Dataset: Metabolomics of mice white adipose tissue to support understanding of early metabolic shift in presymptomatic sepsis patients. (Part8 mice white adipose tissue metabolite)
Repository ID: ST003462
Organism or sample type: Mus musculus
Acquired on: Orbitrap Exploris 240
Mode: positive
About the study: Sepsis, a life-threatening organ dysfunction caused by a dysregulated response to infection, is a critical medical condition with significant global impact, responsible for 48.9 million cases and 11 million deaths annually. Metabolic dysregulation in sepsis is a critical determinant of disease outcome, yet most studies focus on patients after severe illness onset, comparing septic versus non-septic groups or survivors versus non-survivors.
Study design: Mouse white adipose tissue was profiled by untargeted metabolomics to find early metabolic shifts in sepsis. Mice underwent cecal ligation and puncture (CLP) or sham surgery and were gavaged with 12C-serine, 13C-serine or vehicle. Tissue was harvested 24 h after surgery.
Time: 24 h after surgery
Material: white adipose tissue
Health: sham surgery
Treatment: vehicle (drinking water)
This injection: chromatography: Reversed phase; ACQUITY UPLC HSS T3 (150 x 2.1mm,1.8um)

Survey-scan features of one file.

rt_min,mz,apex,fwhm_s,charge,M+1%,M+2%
13.99,328.012,5.6e4,8,-,-,-
14.00,579.362,1.0e5,10,-,-,-
14.00,279.232,7.3e4,52,-,-,-
14.00,206.988,6.6e4,11,-,-,-
14.00,431.778,6.4e4,24,-,-,-
14.00,532.710,6.2e4,12,-,-,-
14.01,543.842,8.1e4,7,-,-,-
14.01,565.855,7.6e4,19,-,-,-
14.01,359.352,7.4e4,13,-,-,-
14.01,361.222,6.8e4,7,-,-,-
14.01,591.496,6.4e4,11,-,-,-
14.01,514.789,5.7e4,12,-,-,-
14.01,439.379,5.4e4,12,-,-,-
14.02,285.206,5.5e4,9,-,-,-
14.03,237.185,6.9e4,65,-,-,-
14.03,200.165,6.4e4,9,-,-,-
14.03,330.008,6.1e4,6,-,-,-
14.03,489.315,5.8e4,7,-,-,-
14.03,88.087,5.7e4,9,-,-,-
14.04,452.395,2.8e5,7,1,30,-
14.04,85.101,7.5e4,25,-,-,-
14.04,691.350,6.1e4,7,-,-,-
14.04,135.102,6.1e4,5,-,-,-
14.05,632.277,2.4e5,46,1,31,-
14.05,655.262,1.7e5,40,-,-,-
14.05,446.801,7.0e4,11,-,-,-
14.05,215.126,6.7e4,22,-,-,-
14.05,326.147,6.6e4,26,-,-,-
14.06,671.236,8.2e4,21,-,-,-
14.06,469.295,7.4e4,3,-,-,-
14.06,257.248,6.4e4,18,-,-,-
14.06,319.284,5.5e4,11,-,-,-
14.07,303.289,2.5e5,8,-,-,-
14.07,320.316,8.5e4,6,-,-,-
14.07,103.075,6.4e4,15,-,-,-
14.08,408.368,2.1e5,9,-,-,-
14.08,570.458,7.0e4,18,-,-,-
14.08,380.337,6.6e4,46,-,-,-
14.08,73.969,6.1e4,16,-,-,-
14.08,420.405,6.0e4,11,-,-,-
14.10,654.259,5.8e5,50,-,-,-
14.10,518.369,1.0e5,9,-,-,-
14.10,391.342,9.2e4,5,-,-,-
14.10,343.296,7.5e4,40,-,-,-
14.10,369.384,6.8e4,16,-,-,-
14.10,331.889,6.4e4,28,-,-,-
14.11,587.868,9.4e4,14,-,-,-
14.11,148.097,7.3e4,24,-,-,-
14.11,143.107,6.8e4,14,-,-,-
14.11,568.442,6.6e4,10,-,-,-
14.11,608.385,5.6e4,4,-,-,-
14.12,253.143,8.8e4,31,-,-,-
14.12,719.702,6.9e4,5,-,-,-
14.12,215.164,5.4e4,7,-,-,-
14.12,549.455,5.4e4,6,-,-,-
14.13,649.303,3.2e5,50,-,-,-
14.14,347.316,1.4e5,7,-,-,-
14.14,364.342,1.4e5,8,-,-,-
14.14,187.096,6.8e4,5,-,-,-
14.15,297.279,1.7e5,13,-,-,-
14.15,337.272,1.0e5,15,-,-,-
14.15,470.812,7.8e4,38,-,-,-
14.15,192.008,7.6e4,31,-,-,-
14.15,135.117,7.3e4,26,-,-,-
14.15,272.258,6.6e4,22,-,-,-
14.15,158.118,5.5e4,5,-,-,-
14.16,528.768,6.0e4,24,-,-,-
14.16,175.036,5.8e4,5,-,-,-
14.17,670.233,2.4e5,47,-,-,-
14.17,268.227,7.4e4,9,-,-,-
14.17,653.407,6.3e4,9,-,-,-
14.17,445.288,5.7e4,7,-,-,-
14.17,211.095,5.4e4,5,-,-,-
14.18,96.044,7.0e4,19,-,-,-
14.18,431.777,6.7e4,6,-,-,-
14.18,384.838,6.3e4,10,-,-,-
14.19,524.416,7.0e4,7,-,-,-
14.19,246.243,5.5e4,11,-,-,-
14.21,601.374,7.6e4,13,-,-,-
14.21,185.154,7.4e4,34,-,-,-
14.21,591.496,6.0e4,7,-,-,-
14.22,106.086,8.5e4,19,-,-,-
14.22,184.133,6.9e4,75,-,-,-
14.22,518.812,6.7e4,41,-,-,-
14.22,549.455,6.5e4,7,-,-,-
14.22,532.710,6.0e4,18,-,-,-
14.23,207.174,5.9e4,9,-,-,-
14.25,287.269,8.0e4,43,-,-,-
14.25,282.204,6.5e4,15,-,-,-
14.25,350.327,6.1e4,5,-,-,-
14.25,225.111,5.7e4,4,-,-,-
14.26,521.829,9.0e4,31,-,-,-
14.26,326.147,7.5e4,3,-,-,-
14.26,452.395,6.5e4,5,-,-,-
14.27,554.410,8.8e4,24,-,-,-
14.27,609.881,5.8e4,13,-,-,-
14.27,158.118,5.7e4,4,-,-,-
14.27,511.327,5.5e4,9,-,-,-
14.28,365.303,7.5e4,13,-,-,-
14.28,653.407,7.2e4,9,-,-,-
14.28,503.799,6.2e4,15,-,-,-
14.29,491.309,1.1e5,29,-,-,-
14.29,513.416,6.5e4,10,-,-,-
14.29,332.289,6.4e4,13,-,-,-
14.29,154.123,6.3e4,31,-,-,-
14.29,155.047,6.0e4,5,-,-,-
14.29,196.126,5.8e4,5,-,-,-
14.30,152.969,6.0e4,9,-,-,-
14.30,119.086,5.4e4,13,-,-,-
14.32,143.070,9.0e4,51,-,-,-
14.32,190.988,6.3e4,14,-,-,-
14.32,177.956,5.8e4,5,-,-,-
14.33,187.096,7.8e4,8,-,-,-
14.33,359.243,7.3e4,49,-,-,-
14.33,135.102,7.2e4,25,-,-,-
14.33,352.306,6.6e4,4,-,-,-
14.33,565.855,6.2e4,15,-,-,-
14.33,533.341,6.1e4,7,-,-,-
14.33,177.112,5.9e4,18,-,-,-
14.33,361.222,5.8e4,5,-,-,-
14.34,187.133,7.2e4,48,-,-,-
14.34,215.070,6.4e4,9,-,-,-
14.34,233.175,6.1e4,13,-,-,-
14.34,297.242,5.8e4,13,-,-,-
14.35,477.301,8.5e4,13,-,-,-
14.35,97.101,7.1e4,29,-,-,-
14.35,671.236,7.0e4,5,-,-,-
14.35,114.055,6.5e4,15,-,-,-
14.36,467.301,6.8e4,9,-,-,-
14.36,319.284,6.6e4,7,-,-,-
14.36,417.336,6.4e4,4,-,-,-
14.36,313.178,5.9e4,16,-,-,-
14.36,383.352,5.7e4,7,-,-,-
14.38,127.112,7.4e4,62,-,-,-
14.38,241.143,7.4e4,5,-,-,-
14.38,633.280,6.5e4,13,-,-,-
14.38,156.102,6.2e4,4,-,-,-
14.38,237.221,6.2e4,21,-,-,-
14.38,129.048,5.6e4,7,-,-,-
14.39,503.822,5.6e5,3,-,-,-
14.39,470.812,3.2e5,3,-,-,-
14.39,471.795,3.1e5,3,-,-,-
14.39,521.773,2.3e5,3,-,-,-
14.39,507.794,2.3e5,3,-,-,-
14.39,483.816,2.1e5,5,-,-,-
14.39,457.329,9.1e4,9,-,-,-
14.39,579.362,8.2e4,3,-,-,-
14.39,422.311,6.9e4,49,-,-,-
14.39,89.964,6.9e4,50,-,-,-
14.39,285.206,6.8e4,19,-,-,-
14.39,528.767,6.0e4,3,-,-,-
14.39,281.211,5.9e4,9,-,-,-
14.40,210.110,7.3e4,14,-,-,-
14.40,200.165,6.8e4,22,-,-,-
14.40,435.347,6.4e4,5,-,-,-
14.40,355.288,6.2e4,6,-,-,-
14.40,67.054,6.2e4,9,-,-,-
14.40,142.123,5.7e4,7,-,-,-
14.40,106.086,5.5e4,20,-,-,-
14.41,103.075,6.8e4,22,-,-,-
14.41,570.457,6.4e4,5,-,-,-
14.41,556.442,6.1e4,8,-,-,-
14.41,241.180,5.8e4,8,-,-,-
14.43,439.379,1.0e5,20,-,-,-
14.43,213.160,8.8e4,42,-,-,-
14.43,553.116,7.8e4,11,-,-,-
14.43,341.268,7.6e4,7,-,-,-
14.43,407.186,7.4e4,10,-,-,-
14.43,142.086,6.7e4,12,-,-,-
14.43,172.170,6.7e4,55,-,-,-
14.43,719.704,5.6e4,3,-,-,-
14.44,566.570,6.6e4,16,-,-,-
14.44,215.126,6.3e4,8,-,-,-
14.44,152.969,5.6e4,11,-,-,-
14.44,554.410,5.4e4,5,-,-,-
14.45,475.173,8.6e4,13,-,-,-
14.45,230.183,7.5e4,12,-,-,-
14.45,225.110,6.1e4,8,-,-,-
14.46,371.226,9.0e4,18,-,-,-
14.46,328.011,5.7e4,13,-,-,-
14.46,513.416,5.7e4,7,-,-,-
14.47,506.191,8.2e4,10,-,-,-
14.47,121.954,7.4e4,7,-,-,-
14.47,628.379,6.7e4,14,-,-,-
14.47,196.126,6.3e4,5,-,-,-
14.47,609.881,6.1e4,3,-,-,-
14.47,211.094,5.7e4,11,-,-,-
14.48,356.279,1.6e5,7,-,-,-
14.48,192.008,8.7e4,11,-,-,-
14.48,315.253,6.8e4,20,-,-,-
14.48,265.179,6.7e4,10,-,-,-
14.48,446.802,6.0e4,10,-,-,-
14.49,369.384,7.6e4,16,-,-,-
14.49,452.395,6.0e4,11,-,-,-
14.49,431.777,5.9e4,4,-,-,-
14.49,601.374,5.7e4,7,-,-,-
14.50,282.204,7.0e4,12,-,-,-
14.50,614.571,5.7e4,11,-,-,-
14.51,700.261,7.2e4,17,-,-,-
14.51,313.178,7.0e4,3,-,-,-
14.51,168.102,6.9e4,12,-,-,-
14.51,336.311,5.6e4,3,-,-,-
14.52,206.988,6.7e4,42,-,-,-
14.52,518.812,6.4e4,13,-,-,-
14.52,73.969,6.1e4,9,-,-,-
14.52,119.085,5.9e4,9,-,-,-
14.52,297.242,5.5e4,10,-,-,-
14.54,163.075,6.9e4,25,-,-,-
14.54,253.946,6.8e4,9,-,-,-
14.54,380.301,5.9e4,9,-,-,-
14.54,237.221,5.9e4,8,-,-,-
14.54,614.484,5.6e4,5,-,-,-
14.54,691.350,5.5e4,11,-,-,-
14.55,197.117,8.7e4,29,-,-,-
14.55,237.185,7.6e4,20,-,-,-
14.55,70.073,7.3e4,122,-,-,-
14.55,300.290,7.0e4,22,-,-,-
14.55,455.288,6.7e4,4,-,-,-
14.55,142.086,5.4e4,4,-,-,-
14.56,129.048,6.7e4,5,-,-,-
14.56,285.206,6.0e4,5,-,-,-
14.56,241.142,5.7e4,6,-,-,-
14.56,207.138,5.6e4,9,-,-,-
14.57,135.969,6.9e4,10,-,-,-
14.57,380.337,6.4e4,21,-,-,-
14.58,511.327,8.7e4,18,-,-,-
14.58,565.855,8.4e4,13,-,-,-
14.58,314.333,7.8e4,11,-,-,-
14.58,257.247,6.3e4,14,-,-,-
14.58,489.314,6.0e4,9,-,-,-
14.58,347.125,5.4e4,5,-,-,-
14.59,88.022,6.7e4,16,-,-,-
14.59,93.070,5.7e4,5,-,-,-
14.60,431.777,7.3e4,6,-,-,-
14.60,230.890,7.2e4,19,-,-,-
14.60,148.977,6.3e4,7,-,-,-
14.61,313.330,6.1e5,15,-,-,-
14.61,334.308,1.0e5,13,-,-,-
14.61,190.988,8.3e4,24,-,-,-
14.61,517.778,8.0e4,20,-,-,-
14.61,532.711,7.4e4,13,-,-,-
14.61,200.165,7.1e4,14,-,-,-
14.61,467.301,6.8e4,17,-,-,-
14.62,73.969,7.4e4,5,-,-,-
14.62,193.159,6.5e4,24,-,-,-
14.62,556.442,6.3e4,3,-,-,-
14.62,551.345,6.0e4,7,-,-,-
14.63,136.990,7.5e4,91,-,-,-
14.63,481.891,6.8e4,38,-,-,-
14.63,601.374,6.5e4,7,-,-,-
14.63,470.812,6.5e4,8,-,-,-
14.63,496.421,6.0e4,3,-,-,-
14.65,716.437,6.9e4,15,-,-,-
14.65,471.796,6.9e4,11,-,-,-
14.65,330.009,5.8e4,10,-,-,-
14.66,148.097,7.1e4,6,-,-,-
14.66,245.051,6.6e4,7,-,-,-
14.66,114.066,6.5e4,16,-,-,-
14.66,439.379,6.0e4,7,-,-,-
14.67,209.138,6.1e4,3,-,-,-
14.67,319.284,5.7e4,7,-,-,-
14.68,326.147,8.0e4,22,-,-,-
14.68,499.815,5.9e4,8,-,-,-
14.68,672.410,5.9e4,17,-,-,-
14.68,184.144,5.8e4,9,-,-,-
14.69,365.303,6.9e4,8,-,-,-
14.69,158.962,6.0e4,11,-,-,-
14.69,380.301,5.7e4,6,-,-,-
14.70,323.256,6.7e4,5,-,-,-
14.70,328.012,5.6e4,9,-,-,-
14.71,503.799,7.7e4,19,-,-,-
14.71,579.361,7.3e4,13,-,-,-
14.71,196.126,6.1e4,5,-,-,-
14.71,233.175,6.0e4,9,-,-,-
14.72,85.101,7.5e4,28,-,-,-
14.72,230.183,6.6e4,14,-,-,-
14.72,615.455,5.9e4,10,-,-,-
14.73,244.227,7.0e4,51,-,-,-
14.73,220.935,6.2e4,24,-,-,-
14.73,628.379,5.9e4,12,-,-,-
14.73,355.287,5.4e4,13,-,-,-
14.74,246.862,7.0e4,29,-,-,-
14.74,397.271,6.6e4,7,-,-,-
14.75,89.964,6.5e4,11,-,-,-
14.75,287.269,6.4e4,14,-,-,-
14.75,452.395,6.0e4,14,-,-,-
14.75,168.102,5.8e4,6,-,-,-
14.75,253.946,5.5e4,6,-,-,-
14.75,384.838,5.5e4,4,-,-,-
14.77,197.154,8.1e4,37,-,-,-
14.77,192.008,7.3e4,11,-,-,-
14.77,207.174,5.6e4,8,-,-,-
14.77,566.570,5.4e4,8,-,-,-
14.78,367.282,7.7e4,5,-,-,-
14.78,215.070,6.0e4,11,-,-,-
14.78,285.206,5.6e4,9,-,-,-
14.78,573.358,5.5e4,3,-,-,-
14.78,230.890,5.5e4,3,-,-,-
14.81,88.039,6.3e4,5,-,-,-
14.81,313.310,5.8e4,15,-,-,-
14.81,96.044,5.6e4,14,-,-,-
14.81,496.421,5.6e4,5,-,-,-
14.83,412.378,2.5e5,8,1,27,-
14.83,195.101,6.4e4,5,-,-,-
14.83,647.559,5.6e4,7,-,-,-
14.84,150.112,6.5e4,19,-,-,-
14.84,175.036,6.0e4,16,-,-,-
14.85,760.464,7.7e4,9,-,-,-
14.85,245.051,6.1e4,5,-,-,-
14.85,218.212,5.4e4,11,-,-,-
14.86,565.855,6.8e4,7,-,-,-
14.86,119.086,6.1e4,15,-,-,-
14.86,422.311,6.0e4,10,-,-,-
14.86,440.267,5.9e4,4,-,-,-
14.86,336.311,5.7e4,6,-,-,-
14.88,305.245,7.9e4,7,-,-,-
14.88,529.332,7.0e4,4,-,-,-
14.88,313.177,6.7e4,7,-,-,-
14.88,700.261,6.5e4,3,-,-,-
14.88,701.410,5.4e4,6,-,-,-
14.89,318.264,5.5e4,4,-,-,-
14.90,297.242,6.2e4,18,-,-,-
14.90,615.455,5.5e4,5,-,-,-
14.91,185.154,6.9e4,22,-,-,-
14.91,361.222,6.5e4,6,-,-,-
14.91,257.247,6.2e4,3,-,-,-
14.92,684.203,8.0e4,92,-,-,-
14.92,809.589,6.3e4,3,-,-,-
14.92,253.946,6.0e4,4,-,-,-
14.92,614.484,5.9e4,6,-,-,-
14.93,628.195,3.5e5,7,1,64,37
14.93,175.148,5.7e4,8,-,-,-
14.94,284.267,5.4e4,7,-,-,-
14.95,181.987,6.3e4,12,-,-,-
14.96,503.821,2.9e5,3,-,-,-
